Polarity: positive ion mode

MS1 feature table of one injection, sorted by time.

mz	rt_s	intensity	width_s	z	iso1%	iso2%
128.954	93	2.7e1	7	-	-	-
256.130	93	2.5e1	3	-	-	-
130.971	93	2.4e1	4	-	-	-
115.964	95	1.0e1	3	-	-	-
163.105	95	6.1e0	3	-	-	-
382.021	95	6.1e0	2	-	-	-
149.957	95	3.0e0	4	-	-	-
130.049	95	3.4e1	4	-	-	-
113.968	95	3.3e1	7	-	-	-
114.974	95	1.1e1	6	-	-	-
110.005	96	5.1e0	5	-	-	-
100.510	96	5.1e0	4	-	-	-
164.076	96	4.1e0	4	-	-	-
112.957	97	7.1e0	5	-	-	-
149.044	97	4.1e0	5	-	-	-
152.070	97	8.1e0	5	-	-	-
233.983	97	4.1e0	8	-	-	-
211.964	98	2.1e1	4	-	-	-
102.010	98	3.0e0	5	-	-	-
117.934	98	1.0e1	4	-	-	-
193.928	98	8.1e0	3	-	-	-
121.064	100	1.7e1	8	-	-	-
258.904	100	4.1e0	4	-	-	-
307.077	100	4.1e0	3	-	-	-
643.167	100	2.0e1	6	-	-	-
349.046	101	8.6e0	4	-	-	-
107.958	101	7.1e0	3	-	-	-
182.087	102	1.7e1	5	-	-	-
140.993	102	6.7e0	8	-	-	-
112.952	102	5.2e0	4	-	-	-
101.021	102	5.1e0	4	-	-	-
115.038	102	9.1e0	5	-	-	-
122.078	102	3.0e0	5	-	-	-
322.588	103	2.8e1	7	-	-	-
201.955	103	1.0e1	3	-	-	-
104.115	103	5.1e0	6	-	-	-
166.060	104	3.1e1	6	-	-	-
139.007	104	1.3e1	4	-	-	-
154.957	104	3.0e0	4	-	-	-
115.969	104	6.1e0	7	-	-	-
